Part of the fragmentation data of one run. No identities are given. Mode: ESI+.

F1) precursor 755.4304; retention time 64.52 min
#	m/z	RA
1	340.0399	160
2	341.1270	114
3	342.0532	155
4	379.4356	999
5	614.8561	43
6	695.7483	95
7	696.5526	50
8	737.1073	61
9	738.3660	743

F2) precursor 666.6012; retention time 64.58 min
#	m/z	RA
1	291.2603	47
2	341.2831	782
3	359.3175	35
4	365.2755	494
5	542.5432	35
6	609.5295	62
7	610.4883	94
8	631.6171	999
9	648.7626	374
10	649.7116	349

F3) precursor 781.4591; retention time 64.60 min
#	m/z	RA
1	120.9660	161
2	146.9818	280
3	164.0087	257
4	184.0733	999
5	389.3053	226
6	390.3086	197
7	413.3093	115
8	598.4875	119
9	737.5421	156
10	738.5529	156

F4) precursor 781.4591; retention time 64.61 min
#	m/z	RA
1	184.0073	191
2	389.3242	348
3	390.3157	278
4	392.3157	999
5	393.3448	390
6	420.3850	306
7	721.6039	877
8	722.5789	539
9	737.6820	987
10	738.6570	520

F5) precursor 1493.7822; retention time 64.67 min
#	m/z	RA
1	720.7146	645
2	732.6388	519
3	734.8646	960
4	735.8110	547
5	746.8340	948
6	747.8411	999
7	760.8896	510
8	773.6464	693
9	787.8002	655
10	788.6894	536

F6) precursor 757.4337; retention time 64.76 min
#	m/z	RA
1	146.9818	219
2	184.0733	999
3	185.0770	140
4	185.9358	58
5	206.8541	65
6	232.0308	64
7	372.8527	60
8	511.9025	76
9	615.9559	57
10	700.5011	62

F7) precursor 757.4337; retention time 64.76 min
#	m/z	RA
1	184.0356	203
2	393.4650	96
3	574.7010	89
4	640.7847	147
5	697.5712	999
6	698.6883	522
7	713.8388	99
8	738.7225	204
9	739.8094	432
10	740.6337	189

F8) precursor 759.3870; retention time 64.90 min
#	m/z	RA
1	184.0173	999
2	185.0099	77
3	364.3338	147
4	367.3926	94
5	392.3883	284
6	393.3770	192
7	420.3898	300
8	421.4066	169
9	740.7705	99
10	741.7687	174

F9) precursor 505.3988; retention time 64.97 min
#	m/z	RA
1	123.1306	104
2	137.1220	88
3	151.1608	88
4	165.1575	75
5	193.1949	89
6	379.3801	77
7	449.4779	179
8	487.5597	999
9	488.5033	169
10	496.9246	99

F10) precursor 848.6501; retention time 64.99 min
#	m/z	RA
1	183.9988	999
2	663.7861	135
3	665.7661	41
4	707.8423	82
5	788.8231	77
6	789.7672	361
7	805.7718	105
8	839.2216	33

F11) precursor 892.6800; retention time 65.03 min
#	m/z	RA
1	183.9994	999
2	628.6745	55
3	707.8389	42
4	709.7326	41
5	761.8624	187
6	810.8304	365
7	833.5514	82
8	834.6848	95
9	874.9777	49
10	875.8530	36

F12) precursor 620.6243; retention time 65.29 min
#	m/z	RA
1	250.2531	505
2	251.2565	612
3	252.2590	166
4	264.2685	261
5	265.2720	338
6	266.2742	101
7	268.2634	157
8	269.2670	179
9	602.6176	161
10	620.6318	999

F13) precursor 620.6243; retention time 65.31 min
#	m/z	RA
1	250.2476	225
2	251.2646	272
3	252.2498	93
4	264.2614	101
5	265.2672	146
6	266.2766	62
7	590.7247	140
8	601.7885	174
9	602.7511	999

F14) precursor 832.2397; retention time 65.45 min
#	m/z	RA
1	149.0449	323
2	221.0844	455
3	239.0950	173
4	281.0511	421
5	285.0096	235
6	299.0618	369
7	341.0177	220
8	355.0701	999
9	359.0285	229
10	415.0368	232

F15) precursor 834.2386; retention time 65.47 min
#	m/z	RA
1	149.0449	323
2	184.0733	420
3	221.0843	455
4	281.0511	372
5	299.0618	312
6	355.0701	999
7	356.0704	494
8	357.0677	676
9	415.0366	185
10	417.0353	185

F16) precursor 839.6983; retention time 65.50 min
#	m/z	RA
1	183.9603	999
2	762.6498	37
3	779.6925	222
4	780.6755	238
5	792.5738	58
6	821.7697	259

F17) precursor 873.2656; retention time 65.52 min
#	m/z	RA
1	184.0462	170
2	492.4597	163
3	599.6287	99
4	687.7411	180
5	688.7776	301
6	813.0789	126
7	813.7363	999
8	814.6630	442
9	855.0637	143
10	856.1387	61

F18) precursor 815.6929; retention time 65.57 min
#	m/z	RA
1	184.0253	999
2	185.0079	140
3	186.0001	42
4	797.8206	186

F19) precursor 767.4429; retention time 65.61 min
#	m/z	RA
1	184.0375	79
2	340.0001	155
3	375.4072	324
4	393.4000	999
5	626.5848	230
6	669.5396	89
7	707.5305	155
8	708.5870	86
9	749.9124	167
10	750.5861	226

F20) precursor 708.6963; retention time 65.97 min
#	m/z	RA
1	409.4323	75
2	632.6941	841
3	650.6454	999
4	651.7777	71
5	652.6621	71
6	653.5556	78
7	663.4943	327
8	690.6089	93
9	691.7703	86
10	708.7004	104

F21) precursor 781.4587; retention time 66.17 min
#	m/z	RA
1	340.0304	166
2	389.4447	432
3	407.4477	999
4	639.7542	33
5	640.8019	50
6	721.5642	31
7	764.3539	237

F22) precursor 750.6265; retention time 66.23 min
#	m/z	RA
1	146.9815	33
2	184.0733	999
3	185.0768	249
4	186.0775	94
5	626.5834	149

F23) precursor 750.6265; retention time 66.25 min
#	m/z	RA
1	184.0042	999
2	185.0065	254
3	185.9794	74
4	364.2580	41
5	390.3161	34
6	626.6827	211

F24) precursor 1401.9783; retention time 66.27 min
#	m/z	RA
1	583.2356	343
2	749.7351	383
3	777.7289	387
4	791.7369	448
5	838.9575	442
6	852.7438	999
7	872.9247	409
8	965.7706	368
9	1383.5111	701
10	1384.3425	409

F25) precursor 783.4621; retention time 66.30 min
#	m/z	RA
1	340.0149	131
2	342.0773	127
3	389.4163	369
4	407.4059	999
5	408.4573	658
6	409.4536	749
7	723.5457	382
8	724.6122	197
9	765.6414	253
10	766.4342	377

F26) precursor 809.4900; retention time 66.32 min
#	m/z	RA
1	124.9999	36
2	146.9819	192
3	184.0736	999
4	185.0769	64
5	603.5350	34
6	625.5148	57
7	626.5847	633
8	750.5794	285

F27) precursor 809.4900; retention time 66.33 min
#	m/z	RA
1	184.0394	103
2	625.6523	43
3	626.7634	57
4	749.7047	236
5	750.7052	999

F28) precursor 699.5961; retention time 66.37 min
#	m/z	RA
1	269.1800	70
2	357.3257	544
3	375.3235	160
4	429.3408	999
5	641.7695	36
6	681.6306	657

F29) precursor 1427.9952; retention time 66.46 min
#	m/z	RA
1	575.6985	747
2	601.5582	520
3	603.7714	373
4	823.5454	411
5	850.7257	370
6	851.7443	833
7	852.6265	448
8	878.7352	439
9	1409.6680	343
10	1410.3196	999

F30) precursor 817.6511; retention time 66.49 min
#	m/z	RA
1	184.0052	999
2	184.9981	210
3	186.0833	38
4	632.7039	35
5	675.8192	46
6	676.7567	619
7	799.8613	99

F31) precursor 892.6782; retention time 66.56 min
#	m/z	RA
1	183.9700	999
2	368.3583	61
3	522.6803	86
4	751.8478	173
5	760.6834	48
6	761.7499	299
7	775.7451	177
8	832.7160	38
9	834.6229	53
10	874.9868	48

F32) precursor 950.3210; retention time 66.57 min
#	m/z	RA
1	149.0450	169
2	184.0735	386
3	207.0325	155
4	221.0844	310
5	223.0637	659
6	225.0431	721
7	226.0435	193
8	251.0950	999
9	252.0957	308
10	281.0511	180

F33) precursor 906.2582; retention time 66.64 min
#	m/z	RA
1	149.0450	439
2	221.0845	651
3	225.0432	397
4	281.0513	457
5	285.0099	293
6	299.0620	403
7	341.0179	699
8	355.0703	999
9	359.0287	688
10	429.0887	323

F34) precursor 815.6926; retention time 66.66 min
#	m/z	RA
1	184.0367	999
2	184.9917	149
3	185.9853	42
4	797.8190	187

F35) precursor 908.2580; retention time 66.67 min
#	m/z	RA
1	149.0449	723
2	221.0844	879
3	225.0431	564
4	281.0511	548
5	299.0618	496
6	341.0176	698
7	355.0701	999
8	356.0704	504
9	357.0678	571
10	359.0286	733

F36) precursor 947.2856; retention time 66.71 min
#	m/z	RA
1	520.6279	355
2	815.6722	720
3	816.8166	999
4	861.8082	596
5	862.6595	261
6	886.8450	863
7	887.7220	532
8	888.7895	383
9	928.9037	868
10	929.8220	489

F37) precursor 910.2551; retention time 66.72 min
#	m/z	RA
1	149.0450	846
2	221.0843	901
3	225.0432	531
4	341.0173	470
5	343.0156	616
6	355.0703	694
7	356.0710	487
8	357.0674	999
9	359.0299	542
10	361.0259	730

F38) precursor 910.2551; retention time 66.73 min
#	m/z	RA
1	343.0873	217
2	355.1286	316
3	356.1311	301
4	357.1617	465
5	429.1627	400
6	430.1597	468
7	431.1571	999
8	432.1578	452
9	433.1477	370
10	850.6840	356

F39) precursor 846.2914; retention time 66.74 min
#	m/z	RA
1	149.0449	463
2	184.0735	407
3	207.0326	144
4	221.0845	999
5	225.0432	716
6	239.0951	407
7	281.0512	377
8	295.1031	263
9	299.0619	334
10	787.5615	123

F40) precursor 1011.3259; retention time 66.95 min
#	m/z	RA
1	221.0854	45
2	223.0628	79
3	237.0793	999
4	238.0803	227
5	238.9814	38
6	239.0759	175
7	374.4434	43
8	388.0304	115
9	390.0291	74
10	744.7796	39

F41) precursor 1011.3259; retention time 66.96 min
#	m/z	RA
1	237.0552	999
2	238.0621	319
3	239.0930	297
4	311.0335	126
5	355.2037	130
6	385.2743	85
7	445.2228	88
8	670.6092	118
9	951.4235	86
10	994.1585	336

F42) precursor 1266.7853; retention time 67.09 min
#	m/z	RA
1	626.6533	241
2	642.6303	367
3	689.4526	274
4	764.0424	235
5	886.5474	190
6	1207.0964	195
7	1208.0610	215
8	1209.7472	214
9	1249.4436	546
10	1250.2408	999

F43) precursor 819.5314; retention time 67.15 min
#	m/z	RA
1	124.9996	76
2	184.0735	999
3	185.0769	237
4	186.0777	124

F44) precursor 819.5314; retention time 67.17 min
#	m/z	RA
1	183.9923	462
2	185.0176	97
3	186.0280	98
4	321.9445	168
5	463.4808	999
6	634.6928	466
7	678.6541	86
8	760.6076	306
9	801.9218	172
10	802.6467	117

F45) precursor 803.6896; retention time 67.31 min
#	m/z	RA
1	183.9999	999
2	185.0048	157
3	186.0712	42
4	662.7101	201
5	784.7659	72
6	785.8091	174

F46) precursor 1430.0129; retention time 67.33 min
#	m/z	RA
1	327.3437	415
2	603.6564	999
3	852.8284	575
4	854.8529	455
5	1002.9834	413
6	1146.0834	428
7	1398.1342	459
8	1401.2224	514
9	1412.8234	682
10	1413.7693	717

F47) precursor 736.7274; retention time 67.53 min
#	m/z	RA
1	124.9994	79
2	184.0733	999
3	185.0768	287
4	186.0775	113

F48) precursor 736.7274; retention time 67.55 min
#	m/z	RA
1	183.9958	983
2	185.1379	281
3	591.5811	492
4	613.7294	390
5	660.8049	177
6	678.7360	323
7	701.6682	839
8	718.7683	931
9	719.7054	999
10	736.7282	995

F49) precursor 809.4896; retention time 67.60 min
#	m/z	RA
1	184.0187	64
2	340.0398	161
3	417.4700	494
4	435.4941	999
5	749.6702	155
6	750.7053	480
7	792.3513	158

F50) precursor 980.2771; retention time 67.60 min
#	m/z	RA
1	149.0449	804
2	221.0844	897
3	225.0430	631
4	239.0952	354
5	281.0512	966
6	299.0617	934
7	341.0178	888
8	355.0701	999
9	359.0285	854
10	415.0368	521

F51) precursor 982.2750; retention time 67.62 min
#	m/z	RA
1	149.0449	999
2	221.0845	918
3	225.0432	674
4	281.0511	809
5	285.0099	351
6	299.0617	851
7	341.0178	643
8	355.0704	684
9	357.0680	342
10	359.0284	767

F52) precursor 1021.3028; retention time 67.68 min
#	m/z	RA
1	184.0732	191
2	329.9602	160
3	330.9608	999
4	389.0334	137
5	390.0341	838
6	408.0462	60
7	808.5839	56
8	820.5856	220
9	821.5858	87
10	838.5966	67

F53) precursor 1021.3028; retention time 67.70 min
#	m/z	RA
1	331.0117	189
2	389.0447	103
3	390.0297	477
4	391.0017	71
5	525.6537	69
6	838.7387	146
7	839.7283	76
8	962.5878	999
9	963.6277	673
10	1004.9600	69

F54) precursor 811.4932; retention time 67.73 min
#	m/z	RA
1	184.0513	372
2	340.1088	133
3	342.1343	177
4	419.5153	366
5	435.4763	761
6	627.8165	96
7	751.6852	999
8	752.7451	399
9	793.9689	146
10	794.6790	299

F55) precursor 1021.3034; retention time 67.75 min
#	m/z	RA
1	330.9681	151
2	389.0594	144
3	390.0870	381
4	496.6635	174
5	497.6523	183
6	524.8307	173
7	525.7695	165
8	838.8428	110
9	961.7604	426
10	962.7107	999

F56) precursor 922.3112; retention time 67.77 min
#	m/z	RA
1	149.0448	560
2	184.0734	999
3	221.0844	764
4	222.0853	191
5	225.0432	861
6	239.0950	342
7	281.0508	299
8	299.0622	298
9	654.6154	192
10	738.5303	403

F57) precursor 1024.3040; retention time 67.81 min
#	m/z	RA
1	386.2988	161
2	390.1499	246
3	840.8766	238
4	841.8827	257
5	964.1310	822
6	964.9645	999
7	965.9614	455
8	979.0820	199
9	1006.2427	893
10	1007.0791	390

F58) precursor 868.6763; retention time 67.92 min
#	m/z	RA
1	183.9897	999
2	683.6923	131
3	727.8071	99
4	781.6910	36
5	808.7173	39
6	809.7938	72
7	825.7101	49
8	849.9860	39
9	850.8704	102

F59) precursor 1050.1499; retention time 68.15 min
#	m/z	RA
1	524.5765	489
2	525.5799	999
3	526.5831	511

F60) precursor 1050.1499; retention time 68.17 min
#	m/z	RA
1	524.7487	583
2	525.6662	999
3	526.5938	502

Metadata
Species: Homo sapiens
Instrument: LTQ Orbitrap Velos
Study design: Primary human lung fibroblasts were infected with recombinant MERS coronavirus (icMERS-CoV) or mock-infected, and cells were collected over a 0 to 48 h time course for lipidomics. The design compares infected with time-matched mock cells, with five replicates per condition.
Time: 48 h
Method: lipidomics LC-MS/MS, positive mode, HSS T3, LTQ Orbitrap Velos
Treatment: mock infection (no virus)
Material: primary lung fibroblasts
Title: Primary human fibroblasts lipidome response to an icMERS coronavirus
